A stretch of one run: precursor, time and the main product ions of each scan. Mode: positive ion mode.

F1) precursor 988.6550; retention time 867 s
strong (>30%): 634.549 635.326 691.207
medium (5-30%): 469.190 525.287 563.330 581.354 633.310 675.394 689.005 690.066 692.184 693.473 745.820 746.710 747.374
weak (<5%): 619.364 803.396

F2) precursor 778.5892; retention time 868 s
strong (>30%): 184.013
medium (5-30%): 185.006 186.004 760.670

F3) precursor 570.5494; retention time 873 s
strong (>30%): 225.203 268.320 371.354 552.336 553.516
medium (5-30%): 121.042 122.836 131.160 135.168 302.200 325.223 385.337 397.376 488.279 496.684 512.572 528.468 535.700

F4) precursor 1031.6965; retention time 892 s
strong (>30%): 269.263 623.139 683.606 721.238 725.651 726.711 761.673 787.563 880.785 913.704 927.677 935.709 948.200 971.170 973.493 995.499 1013.603 1014.858

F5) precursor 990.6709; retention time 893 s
strong (>30%): 471.192 637.125 692.634 693.329
medium (5-30%): 527.203 563.305 583.299 635.842 675.411 731.488 749.134 805.199
weak (<5%): 634.860 639.416 691.186 691.847 695.442 748.058

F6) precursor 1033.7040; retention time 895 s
strong (>30%): 467.057 677.813 755.445 806.675 890.452 911.128 934.942 948.450 952.392 959.457 973.640 975.365 976.044 986.571 1004.202 1015.919
medium (5-30%): 679.678 769.703

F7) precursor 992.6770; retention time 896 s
strong (>30%): 472.197 637.125 638.154 639.172 694.232 695.191 750.133
medium (5-30%): 471.261 473.191 527.306 528.288 529.301 584.316 585.313 635.407 693.257 733.443 751.095

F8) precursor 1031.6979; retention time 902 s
strong (>30%): 639.536 701.075 747.123 857.624 879.454 888.527 904.830 913.455 944.919 949.505 957.729 970.878 971.575 985.483 995.559 996.217 1014.016 1014.869

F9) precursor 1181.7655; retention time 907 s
strong (>30%): 711.943 822.570 842.004 852.734 889.875 897.514 903.463 925.638 1037.593 1045.589 1063.128 1099.648 1110.274 1124.851 1150.395 1151.871 1164.232 1165.455

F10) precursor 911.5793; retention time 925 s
strong (>30%): 649.611 651.648 791.570 826.571 851.531
medium (5-30%): 283.006 311.214 341.385 369.236 563.289 627.578 648.736 650.512 655.358 765.316 853.513 854.522 894.008

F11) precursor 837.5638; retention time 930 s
strong (>30%): 652.657
medium (5-30%): 481.320 556.327 577.636 593.257 650.648 651.843 777.886 778.760 779.734 791.807 799.306 819.839
weak (<5%): 494.381 580.999 628.596 747.693 801.534

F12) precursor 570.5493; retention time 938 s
strong (>30%): 225.148 272.331
medium (5-30%): 123.162 135.004 137.129 149.091 207.176 254.294 328.320 496.555 553.453
weak (<5%): 121.122 151.093 158.124 271.293

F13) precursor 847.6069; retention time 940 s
strong (>30%): 459.242 506.386 509.373 565.365 604.609 662.781 829.751
medium (5-30%): 221.984 283.015 505.462 564.358 589.251 648.299 735.780 762.616 787.423 789.669 795.726

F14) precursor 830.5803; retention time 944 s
strong (>30%): 570.597 743.460
medium (5-30%): 205.910 265.980 571.550 574.190 588.401 645.625 713.836 735.434 744.452 745.569 770.815 771.665 811.606 812.577 813.236 813.858

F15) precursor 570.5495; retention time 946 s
strong (>30%): 225.170 272.274
medium (5-30%): 123.113 135.079 149.108 207.159 254.276 271.320 328.365
weak (<5%): 121.074 137.153 158.202 163.123

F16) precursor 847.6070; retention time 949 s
strong (>30%): 222.119 283.000 459.353 506.354 507.220 509.324 565.333 648.759 662.715 745.560 787.501 789.582 828.736
medium (5-30%): 462.548 564.519 604.659 697.619 746.566

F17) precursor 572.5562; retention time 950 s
strong (>30%): 225.150 226.169 272.281 273.289
medium (5-30%): 121.134 123.097 135.098 136.134 137.022 149.043 255.272 274.328 328.337 329.362 330.342
weak (<5%): 125.155 207.209 208.220

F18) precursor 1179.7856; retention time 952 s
strong (>30%): 286.984 592.193 730.430 737.285 847.111 847.813 874.878 875.744 898.760 909.557 939.680 1065.998 1091.034 1094.604 1119.467 1132.781 1136.120
medium (5-30%): 978.122

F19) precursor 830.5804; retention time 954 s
strong (>30%): 570.564 743.572 772.682
medium (5-30%): 266.103 491.112 523.552 565.552 571.546 574.038 575.656 645.635 687.036 744.732 749.505 770.765 771.710 812.428 813.410

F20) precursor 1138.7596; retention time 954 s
strong (>30%): 219.175 563.230 619.292 675.355 731.418 787.480 843.544
medium (5-30%): 205.123 286.991 415.176 471.240 527.300 711.289 729.299 767.351 874.546 899.610
weak (<5%): 149.061

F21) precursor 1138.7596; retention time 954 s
strong (>30%): 563.286 619.358 675.434 729.359 731.513 785.162 841.277
medium (5-30%): 727.605 728.657 783.870 785.975 787.572 839.308 840.179 843.617 896.730 897.534
weak (<5%): 953.567

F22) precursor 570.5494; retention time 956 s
strong (>30%): 225.178 272.319
medium (5-30%): 123.061 135.076 137.158 149.187 207.189 254.307 328.322 496.559
weak (<5%): 121.102 151.159 153.106 163.184 553.467

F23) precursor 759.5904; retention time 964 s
strong (>30%): 701.484
medium (5-30%): 399.395 574.607 618.646 716.555
weak (<5%): 709.564

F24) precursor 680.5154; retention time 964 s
strong (>30%): 184.074
medium (5-30%): 185.078 186.078

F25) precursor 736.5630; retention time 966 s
strong (>30%): 595.542
medium (5-30%): 184.088 339.256 678.597 718.648
weak (<5%): 450.375 594.292 596.173 719.572

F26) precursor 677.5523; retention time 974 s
strong (>30%): 184.074 185.078
medium (5-30%): 186.078

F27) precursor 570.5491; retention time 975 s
strong (>30%): 225.191 254.294
medium (5-30%): 121.063 123.125 135.149 137.155 149.111 151.137 158.174 163.070 207.265 328.383 514.584
weak (<5%): 125.097 153.126 299.235

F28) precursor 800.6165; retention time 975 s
strong (>30%): 146.983 617.455 712.490 713.497
medium (5-30%): 184.075 339.292 459.252 460.253 461.257 470.268 537.753 570.554 595.473 741.460
weak (<5%): 90.049 466.412 505.997 705.938

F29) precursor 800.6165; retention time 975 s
strong (>30%): 712.497 741.485
medium (5-30%): 459.202 460.253 461.196 570.542 617.502 713.518 740.792 781.713
weak (<5%): 231.045

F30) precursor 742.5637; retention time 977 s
strong (>30%): 184.014 618.486 683.385
medium (5-30%): 390.238 535.477 570.701 601.576 686.980 724.686
weak (<5%): 304.226 493.497 564.603 624.388 644.648 698.704 707.486

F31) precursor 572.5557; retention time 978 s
strong (>30%): 225.166 226.171 272.288 273.258
medium (5-30%): 121.071 135.047 136.146 149.145 158.138 227.268 254.273 255.254 256.255 274.274 328.384 329.330 497.547 498.478

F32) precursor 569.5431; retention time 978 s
strong (>30%): 225.220 271.304
medium (5-30%): 123.064 135.148 149.136 171.150 327.354
weak (<5%): 121.093 137.154 163.171 270.255

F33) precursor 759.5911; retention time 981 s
strong (>30%): 433.361 574.603 700.593 701.601 741.781
medium (5-30%): 281.059 341.018 447.359 481.436 565.588 571.792 572.549 618.560 645.933 699.584 713.721 715.726 716.450

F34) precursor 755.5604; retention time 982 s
strong (>30%): 184.074 570.549
medium (5-30%): 185.077
weak (<5%): 222.018 272.299

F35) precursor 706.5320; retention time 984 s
strong (>30%): 184.074
medium (5-30%): 185.078 186.079

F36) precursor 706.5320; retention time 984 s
strong (>30%): 184.029 185.034
medium (5-30%): 186.031

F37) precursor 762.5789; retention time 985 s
strong (>30%): 184.074
medium (5-30%): 119.899 126.926 162.944 202.047 252.930 318.118 355.716 410.425 477.759 565.616 621.492
weak (<5%): 95.855

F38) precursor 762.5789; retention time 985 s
strong (>30%): 184.044 577.694 621.637 704.604
medium (5-30%): 476.396 491.268 522.472 550.430 563.643 568.794 575.586 577.090 634.879 703.570 719.686 744.539 745.270 747.973

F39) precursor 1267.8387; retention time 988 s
strong (>30%): 1135.732 1191.912 1211.838
medium (5-30%): 619.450 636.971 817.380 858.736 934.279 998.043 1003.211 1071.707 1182.572 1191.207 1192.949 1193.999 1208.455 1210.174 1210.953

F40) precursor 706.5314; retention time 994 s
strong (>30%): 184.074
medium (5-30%): 185.078 186.078

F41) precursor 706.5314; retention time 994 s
strong (>30%): 184.073
medium (5-30%): 185.033 186.025

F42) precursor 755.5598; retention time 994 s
strong (>30%): 184.074
medium (5-30%): 185.078 222.015 570.549

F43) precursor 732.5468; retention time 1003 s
strong (>30%): 183.978
medium (5-30%): 184.996 185.996

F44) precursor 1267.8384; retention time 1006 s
strong (>30%): 369.046 1041.637
medium (5-30%): 673.468 752.622 819.470 843.622 903.317 923.733 929.890 940.995 1040.757 1079.840 1096.991 1097.941 1099.764 1103.215 1153.578 1208.307

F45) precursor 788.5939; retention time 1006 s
strong (>30%): 603.518 728.628 729.624 730.632
medium (5-30%): 184.069 476.450 577.609 589.603 596.051 602.582 609.522 610.689 630.992 647.673 728.002 742.678 770.752
weak (<5%): 219.198

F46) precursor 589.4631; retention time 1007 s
strong (>30%): 313.279
medium (5-30%): 259.237 265.246 327.254 339.269 515.480 531.379
weak (<5%): 233.201 325.268 572.486

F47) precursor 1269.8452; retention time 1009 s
strong (>30%): 926.052 985.367 986.364 1041.450 1042.494 1043.645 1098.735 1099.748 1173.956
medium (5-30%): 701.213 726.676 787.597 891.892 905.794 1137.776 1154.817 1156.479 1212.945

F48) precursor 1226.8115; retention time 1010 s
strong (>30%): 1041.651 1097.553 1153.035 1153.828
medium (5-30%): 931.685 985.618 1040.737
weak (<5%): 875.694 1096.114 1098.368

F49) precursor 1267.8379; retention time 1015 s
strong (>30%): 1041.752
medium (5-30%): 501.351 531.989 560.226 607.009 708.510 931.889 932.689 941.585 984.733 1040.025 1053.776 1097.729 1130.270 1153.229 1210.967 1222.023 1223.863

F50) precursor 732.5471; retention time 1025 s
strong (>30%): 184.038
medium (5-30%): 185.040 186.067

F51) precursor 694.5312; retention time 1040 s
strong (>30%): 184.038 185.051
medium (5-30%): 186.070

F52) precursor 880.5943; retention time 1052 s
strong (>30%): 793.479
medium (5-30%): 184.073 203.836 225.054 286.888 297.307 324.019 332.270 375.244 407.733 465.240 509.207 528.320 579.639 627.083 685.779 775.685 787.642

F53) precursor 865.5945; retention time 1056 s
strong (>30%): 680.690 847.677
medium (5-30%): 335.273 579.498 582.230 605.952 679.465 764.583 778.709 780.632 783.693 788.449 805.751 806.628 819.715 821.642 824.473 846.842

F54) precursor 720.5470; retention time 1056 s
strong (>30%): 184.074
medium (5-30%): 185.078 186.079 720.545

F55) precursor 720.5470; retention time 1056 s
strong (>30%): 184.071
medium (5-30%): 185.060 186.105
weak (<5%): 596.592

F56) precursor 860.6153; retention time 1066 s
strong (>30%): 207.999
medium (5-30%): 120.967 146.982 264.270 283.021 595.472 653.554 674.523 675.535 801.540
weak (<5%): 95.086 110.022 518.495 677.547

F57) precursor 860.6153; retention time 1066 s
strong (>30%): 207.987 653.632 674.590 675.591 773.593 778.596 801.627
medium (5-30%): 258.035 283.012 518.552 536.602 603.587 652.651 761.679 762.664 772.665 802.593 842.522

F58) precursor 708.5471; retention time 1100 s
strong (>30%): 184.074
medium (5-30%): 185.078 186.079

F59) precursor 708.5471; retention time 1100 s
strong (>30%): 184.063 185.082
medium (5-30%): 186.057

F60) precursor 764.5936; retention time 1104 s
strong (>30%): 184.074
medium (5-30%): 104.108 339.291 623.507
weak (<5%): 746.552

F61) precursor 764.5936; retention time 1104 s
strong (>30%): 623.591 706.643
medium (5-30%): 184.087 746.641
weak (<5%): 579.654 734.850

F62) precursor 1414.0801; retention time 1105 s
strong (>30%): 706.660 707.618 708.559
medium (5-30%): 720.580 721.576 722.558 890.624 891.670
weak (<5%): 705.989 889.833 1355.061

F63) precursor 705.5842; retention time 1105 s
strong (>30%): 184.074 185.078
medium (5-30%): 186.079

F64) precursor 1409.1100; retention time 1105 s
strong (>30%): 703.642 706.611 889.688
medium (5-30%): 720.630 888.692
weak (<5%): 717.734

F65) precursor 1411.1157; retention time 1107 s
strong (>30%): 703.698 704.656 705.707 706.670 707.684 708.751 889.765 890.755 891.741
medium (5-30%): 702.942 720.723 721.728 722.800 888.912
weak (<5%): 685.770 887.766

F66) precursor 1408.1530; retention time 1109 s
strong (>30%): 703.619 704.711 705.678 886.791 887.755 888.723
weak (<5%): 686.703 718.860 719.805 807.714 885.231

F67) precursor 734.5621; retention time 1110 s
strong (>30%): 184.009
medium (5-30%): 185.008 186.001

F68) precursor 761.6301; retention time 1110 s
strong (>30%): 184.070 576.617 620.661
medium (5-30%): 185.055 414.184 487.396 519.604 578.683 637.720 697.462 703.724 715.635 718.071 719.579 725.979 743.435 744.682 761.640

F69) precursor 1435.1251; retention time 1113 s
strong (>30%): 703.681 732.616 915.644
medium (5-30%): 746.676
weak (<5%): 702.849 914.394

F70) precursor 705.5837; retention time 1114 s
strong (>30%): 184.074
medium (5-30%): 185.078 186.079

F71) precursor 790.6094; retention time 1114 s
strong (>30%): 184.042 605.553 649.539 732.514
medium (5-30%): 524.353 604.622 610.586 628.657
weak (<5%): 262.259 747.547

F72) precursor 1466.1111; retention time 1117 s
strong (>30%): 732.599 733.623 734.619
medium (5-30%): 746.647 747.628 748.596 916.681 1407.141
weak (<5%): 915.725 917.706

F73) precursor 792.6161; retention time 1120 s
strong (>30%): 184.005 733.677 734.581 754.544
medium (5-30%): 185.060 525.413 526.401 607.534 609.478 651.587 733.044 755.537
weak (<5%): 186.122 694.753 757.488 774.884

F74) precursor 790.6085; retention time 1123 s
strong (>30%): 184.022 649.605 732.535
medium (5-30%): 524.386 605.628

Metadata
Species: Homo sapiens
Mass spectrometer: LTQ Orbitrap Velos
Sample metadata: material: cells; strain: HEK293T; treatment: empty vector control (PLVX); time: 48 h
Project: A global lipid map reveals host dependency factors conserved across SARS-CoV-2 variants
